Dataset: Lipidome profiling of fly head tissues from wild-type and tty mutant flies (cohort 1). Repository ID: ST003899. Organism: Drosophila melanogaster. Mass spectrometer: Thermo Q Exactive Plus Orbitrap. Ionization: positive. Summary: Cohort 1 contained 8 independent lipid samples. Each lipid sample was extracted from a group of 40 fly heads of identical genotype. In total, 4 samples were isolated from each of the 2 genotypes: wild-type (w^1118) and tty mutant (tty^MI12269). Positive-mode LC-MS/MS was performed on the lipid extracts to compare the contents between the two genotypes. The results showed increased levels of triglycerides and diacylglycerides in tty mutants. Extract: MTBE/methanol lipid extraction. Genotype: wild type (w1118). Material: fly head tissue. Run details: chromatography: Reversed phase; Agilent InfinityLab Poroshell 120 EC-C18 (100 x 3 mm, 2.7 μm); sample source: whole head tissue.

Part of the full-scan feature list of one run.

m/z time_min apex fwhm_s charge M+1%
691.500 13.01 8.1e5 12 1 15
768.553 13.01 6.4e5 10 - -
447.347 13.02 3.1e6 12 1 34
778.535 13.03 2.6e6 11 1 49
808.570 13.04 6.4e5 16 1 50
425.362 13.05 7.4e5 12 - -
680.545 13.05 6.3e5 10 - -
699.560 13.06 1.9e6 8 - -
716.567 13.07 1.8e7 10 1 46
536.504 13.07 5.8e5 9 1 40
726.507 13.07 5.5e5 10 - -
698.556 13.08 3.6e6 10 - -
706.538 13.09 1.9e7 9 1 39
744.554 13.09 1.2e7 12 1 44
676.491 13.09 2.8e6 10 1 42
526.447 13.09 2.0e6 13 1 37
679.540 13.09 6.0e5 9 - -
736.489 13.10 1.8e6 11 - -
814.559 13.10 6.1e5 16 - -
514.447 13.11 8.5e5 13 1 30
738.647 13.13 3.3e6 10 1 47
782.569 13.14 1.8e8 11 1 50
661.528 13.14 5.3e7 9 1 40
804.551 13.14 2.1e6 8 1 49
737.492 13.14 1.0e6 10 - -
683.509 13.15 8.2e5 7 1 45
766.521 13.16 7.6e5 16 - -
379.336 13.17 7.8e5 10 - -
714.507 13.19 1.0e8 13 1 43
503.450 13.19 3.9e6 9 1 18
520.509 13.19 8.0e5 9 1 26
664.491 13.19 2.6e6 9 1 39
573.488 13.19 7.1e5 12 - -
467.410 13.20 2.1e6 9 1 39
485.420 13.20 1.0e6 9 1 35
754.536 13.21 1.5e6 9 1 46
732.554 13.22 1.5e8 10 1 44
502.447 13.22 1.1e7 9 - -
702.507 13.22 4.6e6 11 1 46
700.573 13.22 4.5e6 9 1 42
718.583 13.22 3.4e6 10 1 43
790.559 13.22 3.3e6 11 1 51
770.569 13.23 5.6e6 10 1 50
762.504 13.25 2.0e6 9 1 46
740.522 13.27 1.8e8 8 1 46
599.504 13.28 9.9e5 8 1 43
744.534 13.28 6.6e5 9 - -
690.507 13.32 9.5e7 10 1 42
720.554 13.32 3.3e6 10 1 42
712.489 13.32 1.2e6 10 1 42
792.537 13.32 6.7e5 9 1 49
702.589 13.32 7.7e5 10 1 56
663.544 13.33 3.8e6 10 1 41
549.488 13.33 1.0e6 10 1 44
758.569 13.38 3.9e8 11 1 47
536.165 13.38 4.0e6 9 1 37
528.462 13.38 4.8e6 12 1 41
728.522 13.38 3.7e6 12 1 50
678.507 13.39 1.1e6 10 1 47
816.575 13.39 7.9e5 12 1 48
516.462 13.40 1.1e6 10 - -
676.546 13.40 7.8e5 10 1 28
538.162 13.41 9.8e5 10 - -
746.569 13.42 9.5e6 9 1 47
675.544 13.43 1.7e6 10 - -
752.607 13.43 7.9e5 9 - -
807.570 13.43 5.5e5 7 - -
753.613 13.44 1.1e7 9 1 42
705.554 13.44 1.1e6 8 1 51
554.514 13.44 7.8e5 6 1 37
803.626 13.46 5.8e5 7 - -
716.523 13.47 2.5e8 10 1 43
784.585 13.47 1.5e8 12 1 50
687.544 13.47 8.3e6 9 1 47
575.504 13.47 2.1e6 6 1 41
817.643 13.47 8.8e5 6 - -
704.523 13.54 6.8e6 10 1 43
700.528 13.54 2.9e6 10 1 41
554.478 13.54 1.5e6 12 1 41
806.567 13.54 1.0e6 6 - -
542.478 13.54 8.3e5 8 1 32
788.596 13.54 7.6e5 3 - -
772.585 13.55 1.3e7 12 - -
744.598 13.55 2.2e6 9 1 51
518.493 13.55 6.6e5 11 1 52
770.613 13.55 6.3e5 10 - -
734.570 13.58 5.9e7 10 1 46
773.588 13.58 5.8e6 12 1 30
742.538 13.60 1.7e8 13 1 47
745.547 13.60 3.6e6 12 1 15
764.519 13.60 1.6e6 12 - -
601.519 13.60 9.0e5 15 1 57
689.559 13.61 7.4e7 11 1 42
548.540 13.61 6.5e5 13 1 45
692.569 13.64 1.2e6 8 - -
744.599 13.66 7.9e5 5 - -
730.538 13.67 8.2e6 12 1 47
692.523 13.67 3.3e6 10 1 43
495.441 13.67 2.0e6 10 - -
728.604 13.67 1.2e6 10 1 50
458.420 13.67 7.3e5 9 1 29
711.542 13.67 6.4e5 9 1 50
760.585 13.68 1.7e8 11 1 48
530.478 13.68 1.2e7 9 1 31
538.520 13.68 3.2e6 11 1 39
544.457 13.68 2.2e6 9 1 34
749.588 13.68 2.0e6 10 1 32
765.523 13.68 7.6e5 13 - -
513.452 13.68 7.6e5 9 1 40
843.659 13.68 6.3e5 13 - -
726.544 13.68 6.0e5 9 - -
443.273 13.68 6.0e5 8 1 37
701.559 13.68 5.6e5 9 1 45
520.509 13.70 1.0e6 9 1 40
748.585 13.70 3.9e6 13 - -
532.485 13.70 8.5e5 9 - -
580.494 13.70 6.4e5 9 1 41
610.184 13.71 3.6e6 11 - -
577.519 13.73 1.6e6 11 - -
718.538 13.74 2.1e8 11 1 45
702.544 13.74 3.5e6 10 1 52
611.184 13.74 1.9e6 10 - -
496.444 13.74 6.8e5 9 - -
577.505 13.74 6.6e5 8 - -
805.643 13.74 6.5e5 11 1 49
714.543 13.74 5.4e5 9 - -
691.576 13.76 5.3e6 9 1 45
612.181 13.76 1.4e6 10 - -
706.539 13.76 1.1e6 9 - -
819.658 13.76 1.1e6 9 - -
789.610 13.77 2.6e6 9 1 19
578.523 13.77 9.4e5 9 1 23
808.583 13.77 5.7e5 8 1 63
786.600 13.79 9.8e7 9 1 50
556.494 13.79 7.8e6 9 1 38
788.607 13.83 1.3e7 9 - -
774.601 13.83 5.3e6 10 1 50
521.457 13.83 8.2e5 8 1 38
722.550 13.83 5.7e5 11 - -
770.605 13.83 6.5e5 5 1 60
744.553 13.84 1.8e8 5 1 47
747.562 13.84 3.9e6 4 1 14
703.575 13.84 1.8e6 6 1 44
766.535 13.84 1.7e6 5 - -
311.258 13.84 6.4e5 7 1 33
785.589 13.89 3.5e6 9 - -
715.576 13.89 1.4e6 10 1 53
603.535 13.89 1.1e6 8 1 43
570.473 13.89 1.1e6 5 - -
783.572 13.89 8.5e5 9 - -
845.674 13.89 7.9e5 8 1 59
829.679 13.89 7.8e5 11 1 65
812.616 13.89 7.3e5 9 1 51
544.494 13.89 6.8e5 12 - -
728.559 13.90 1.4e8 11 1 47
582.509 13.90 7.1e6 9 1 40
678.544 13.90 7.3e5 9 - -
537.536 13.90 5.7e5 9 - -
746.604 13.93 5.7e5 7 - -
570.510 13.96 1.8e6 10 1 36
767.539 13.97 7.9e5 10 - -
762.600 13.98 1.8e7 9 1 49
684.203 13.98 4.8e6 8 1 55
750.540 13.98 1.3e6 10 - -
587.540 13.98 9.0e5 10 - -
547.528 13.98 6.1e5 8 1 23
800.616 13.98 6.0e5 10 1 62
704.559 13.99 1.3e7 8 1 44
771.573 13.99 1.2e6 7 1 21
717.591 14.01 2.5e7 10 1 46
609.529 14.01 1.8e6 8 1 22
546.525 14.01 1.3e6 10 - -
756.635 14.01 8.0e5 10 - -
751.544 14.01 6.1e5 10 - -
788.616 14.03 2.8e7 10 1 45
663.454 14.03 6.0e6 11 1 46
720.556 14.03 5.5e6 10 1 44
608.525 14.03 4.6e6 8 - -
772.621 14.03 4.4e6 12 1 48
770.569 14.03 2.8e6 10 - -
765.577 14.03 1.3e6 10 1 27
730.575 14.09 1.8e8 11 1 46
746.568 14.09 5.1e7 11 1 45
566.551 14.09 8.9e6 10 - -
733.583 14.09 3.7e6 10 1 17
558.510 14.09 2.2e6 8 1 36
764.574 14.09 2.1e6 11 - -
750.558 14.09 1.7e6 11 1 48
680.481 14.09 1.5e6 10 1 47
589.556 14.09 1.1e6 11 - -
549.544 14.09 1.0e6 10 1 23
573.492 14.09 9.4e5 8 - -
624.236 14.09 8.9e5 10 1 52
568.558 14.09 7.8e5 8 1 18
596.525 14.09 7.5e5 18 1 49
817.679 14.09 7.0e5 10 - -
776.617 14.09 6.0e5 11 - -
567.554 14.12 3.7e6 10 - -
572.489 14.12 2.5e6 10 - -
548.540 14.12 2.3e6 11 - -
